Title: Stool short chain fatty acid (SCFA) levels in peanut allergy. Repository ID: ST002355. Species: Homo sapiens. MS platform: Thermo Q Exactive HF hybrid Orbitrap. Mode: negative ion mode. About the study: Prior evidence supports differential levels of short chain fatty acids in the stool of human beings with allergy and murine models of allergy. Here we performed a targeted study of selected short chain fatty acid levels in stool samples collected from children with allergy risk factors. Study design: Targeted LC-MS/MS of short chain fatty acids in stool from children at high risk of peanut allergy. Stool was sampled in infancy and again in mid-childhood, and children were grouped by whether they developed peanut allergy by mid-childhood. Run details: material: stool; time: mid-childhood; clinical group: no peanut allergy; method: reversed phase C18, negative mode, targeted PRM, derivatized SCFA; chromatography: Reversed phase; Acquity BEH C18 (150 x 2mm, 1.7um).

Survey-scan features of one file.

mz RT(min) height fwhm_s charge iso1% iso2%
163.9401 4.08 1.8e4 20 - - -
346.8666 4.08 1.5e4 8 - - -
195.9236 4.08 1.5e4 10 - - -
387.8334 4.08 1.4e4 2 - - -
301.8231 4.08 1.4e4 6 - - -
279.9013 4.08 1.3e4 4 - - -
410.8417 4.08 1.2e4 4 - - -
240.0619 4.09 2.7e4 6 - - -
392.8456 4.09 2.7e4 11 - - -
179.9016 4.09 2.6e4 12 - - -
193.9257 4.09 2.6e4 5 - - -
342.8544 4.09 2.6e4 5 - - -
211.9136 4.09 2.3e4 10 - - -
219.8446 4.09 2.1e4 28 - - -
367.8145 4.09 2.0e4 6 - - -
244.8997 4.09 2.0e4 7 - - -
268.8679 4.09 1.9e4 7 - - -
195.9061 4.09 1.7e4 3 - - -
186.8916 4.09 1.7e4 9 - - -
150.9332 4.09 1.6e4 5 - - -
380.8448 4.09 1.5e4 11 - - -
204.9360 4.09 1.5e4 11 - - -
155.8643 4.09 1.5e4 6 - - -
334.8691 4.09 1.5e4 8 - - -
221.8417 4.09 1.5e4 11 - - -
188.8866 4.09 1.4e4 6 - - -
388.8579 4.09 1.4e4 8 - - -
188.8650 4.09 1.3e4 4 - - -
198.8844 4.09 3.0e4 11 - - -
197.9221 4.09 2.9e4 11 - - -
392.8691 4.09 2.8e4 17 - - -
320.8702 4.09 2.6e4 12 - - -
189.9201 4.09 2.5e4 11 - - -
153.8673 4.09 2.4e4 6 - - -
345.8933 4.09 1.7e4 12 - - -
357.8567 4.09 1.7e4 9 - - -
447.8261 4.09 1.6e4 3 - - -
312.8874 4.09 1.5e4 6 - - -
405.8760 4.09 1.3e4 3 - - -
171.8306 4.09 1.2e4 3 - - -
167.8355 4.10 2.8e4 34 - - -
458.8610 4.10 2.7e4 7 - - -
266.8817 4.10 1.8e4 10 - - -
253.8600 4.10 1.8e4 11 - - -
408.8469 4.10 1.6e4 3 - - -
323.8998 4.10 1.5e4 26 - - -
161.8486 4.10 1.3e4 12 - - -
198.9206 4.10 1.3e4 4 - - -
216.8699 4.10 1.2e4 5 - - -
255.8608 4.10 1.2e4 3 - - -
248.9213 4.10 1.2e4 4 - - -
320.8638 4.10 2.7e4 8 - - -
266.8723 4.10 2.1e4 8 - - -
152.9242 4.10 1.7e4 22 - - -
200.8892 4.10 1.6e4 8 - - -
226.8996 4.10 1.3e4 4 - - -
299.8272 4.11 2.5e4 6 - - -
379.8386 4.11 2.2e4 7 - - -
267.8864 4.11 2.0e4 22 - - -
281.0886 4.11 1.7e4 4 - - -
350.8577 4.11 3.0e4 10 - - -
265.9101 4.11 2.0e4 14 - - -
306.8584 4.11 1.9e4 11 - - -
181.9308 4.11 1.8e4 16 - - -
235.9896 4.11 1.8e4 21 - - -
254.8795 4.11 1.7e4 10 - - -
363.8752 4.11 1.5e4 9 - - -
200.8798 4.11 1.5e4 7 - - -
282.9491 4.11 1.4e4 36 - - -
252.8827 4.12 2.9e4 10 - - -
398.8859 4.12 2.3e4 15 - - -
410.8117 4.12 2.3e4 19 - - -
366.8690 4.12 2.1e4 9 - - -
247.8895 4.12 1.9e4 16 - - -
273.9228 4.12 1.8e4 18 - - -
213.8867 4.12 1.6e4 18 - - -
460.8564 4.12 1.4e4 6 - - -
338.8296 4.12 1.3e4 3 - - -
305.8845 4.12 1.3e4 9 - - -
168.8351 4.12 1.2e4 2 - - -
367.9058 4.12 2.5e4 9 - - -
286.9075 4.12 2.2e4 11 - - -
464.8777 4.12 1.7e4 13 - - -
301.9176 4.13 2.8e4 36 - - -
172.8701 4.13 1.5e4 12 - - -
158.8918 4.13 1.4e4 20 - - -
216.8884 4.13 1.2e4 51 - - -
321.9030 4.13 2.6e4 22 - - -
383.8506 4.13 2.1e4 29 - - -
420.8588 4.13 1.8e4 13 - - -
291.8740 4.13 1.8e4 36 - - -
299.9902 4.13 1.7e4 5 - - -
359.8518 4.13 1.4e4 18 - - -
325.9005 4.14 2.8e4 25 - - -
386.8618 4.14 2.1e4 12 - - -
411.8928 4.14 2.0e4 25 - - -
339.9110 4.14 2.0e4 4 - - -
239.8959 4.14 1.4e4 38 - - -
269.9056 4.14 1.3e4 35 - - -
353.8560 4.14 1.2e4 2 - - -
326.8789 4.14 1.2e4 34 - - -
214.8915 4.14 1.2e4 6 - - -
209.9344 4.14 2.7e4 17 - - -
211.8299 4.14 2.3e4 15 - - -
282.8794 4.14 1.6e4 17 - - -
164.0341 4.14 1.6e4 17 - - -
242.8868 4.14 1.5e4 38 - - -
186.9382 4.14 1.4e4 81 - - -
164.0453 4.14 1.3e4 5 - - -
199.9203 4.14 1.3e4 9 - - -
210.9490 4.14 1.2e4 3 - - -
278.8526 4.14 1.1e4 1 - - -
388.7997 4.14 1.1e4 3 - - -
315.8632 4.14 3.0e4 27 - - -
223.9015 4.14 2.3e4 12 - - -
292.8698 4.14 1.7e4 95 - - -
274.8583 4.14 1.2e4 6 - - -
403.8777 4.15 1.6e4 37 - - -
287.9053 4.15 1.6e4 46 - - -
377.8568 4.15 1.5e4 34 - - -
233.9460 4.15 3.0e4 33 - - -
365.8883 4.15 2.2e4 22 - - -
320.9030 4.15 2.1e4 50 - - -
426.8062 4.15 1.8e4 12 - - -
433.8359 4.15 1.3e4 13 - - -
283.9129 4.16 2.8e4 38 - - -
226.8998 4.16 1.5e4 11 - - -
247.8842 4.16 1.1e4 6 - - -
199.8892 4.16 1.1e4 2 - - -
234.1493 4.16 1.1e4 3 - - -
180.9114 4.16 9.4e3 4 - - -
229.8735 4.16 3.0e4 34 - - -
325.8616 4.16 2.0e4 21 - - -
224.9120 4.16 1.9e4 81 - - -
194.9360 4.16 1.9e4 28 - - -
235.8603 4.16 1.8e4 10 - - -
299.8501 4.16 1.7e4 33 - - -
369.8602 4.16 1.3e4 17 - - -
196.9431 4.16 1.2e4 97 - - -
212.8860 4.16 1.2e4 2 - - -
423.8422 4.16 1.0e4 2 - - -
327.8590 4.16 1.0e4 3 - - -
319.9829 4.16 9.6e3 8 - - -
272.8893 4.17 1.8e4 67 - - -
161.8928 4.17 1.3e4 3 - - -
250.9641 4.17 1.2e4 5 - - -
166.9421 4.17 1.1e4 4 - - -
195.9061 4.17 1.5e4 21 - - -
216.9086 4.17 1.4e4 37 - - -
239.1280 4.17 1.2e4 9 - - -
192.0656 4.17 1.0e4 4 - - -
327.9733 4.18 1.8e4 50 - - -
437.8477 4.18 1.4e4 43 - - -
171.9399 4.18 1.2e4 96 - - -
206.8392 4.18 1.7e4 18 - - -
231.8530 4.18 1.5e4 33 - - -
307.8898 4.19 2.4e4 18 - - -
269.8445 4.19 1.1e4 4 - - -
196.9428 4.19 9.0e3 2 - - -
317.8915 4.19 1.1e4 2 - - -
156.9863 4.19 1.1e4 2 - - -
240.9239 4.19 1.1e4 11 - - -
268.9202 4.19 1.1e4 4 - - -
249.9340 4.20 2.1e4 93 - - -
259.0131 4.20 1.5e4 38 - - -
249.9182 4.20 1.2e4 6 - - -
308.8895 4.20 9.2e3 2 - - -
255.9502 4.20 8.1e3 3 - - -
200.9853 4.20 1.4e4 96 - - -
160.9114 4.20 1.3e4 49 - - -
191.9300 4.20 1.1e4 2 - - -
427.8576 4.21 2.8e4 45 - - -
227.9660 4.21 1.4e4 1 - - -
299.8405 4.21 1.3e4 26 - - -
314.8732 4.21 1.2e4 3 - - -
185.9150 4.21 9.8e3 8 - - -
344.8213 4.21 8.5e3 3 - - -
443.8647 4.21 2.4e4 66 - - -
399.9190 4.21 1.6e4 23 - - -
301.9337 4.21 1.4e4 31 - - -
187.0965 4.21 1.1e4 7 - - -
186.9112 4.21 8.9e3 5 - - -
159.9640 4.21 1.8e4 33 - - -
405.8756 4.21 1.3e4 9 - - -
365.8484 4.21 1.1e4 4 - - -
284.9154 4.21 1.1e4 6 - - -
177.9044 4.21 1.1e4 57 - - -
213.8962 4.21 1.0e4 3 - - -
251.8630 4.21 9.8e3 4 - - -
333.8952 4.21 9.8e3 2 - - -
168.8350 4.21 9.4e3 7 - - -
414.7887 4.21 7.5e3 3 - - -
355.8546 4.22 1.7e4 19 - - -
216.8691 4.22 1.2e4 14 - - -
219.9304 4.22 9.7e3 4 - - -
438.8728 4.22 9.2e3 3 - - -
237.8965 4.22 1.3e4 1 - - -
191.9302 4.22 9.0e3 6 - - -
337.8884 4.23 1.9e4 30 - - -
411.8540 4.23 1.7e4 28 - - -
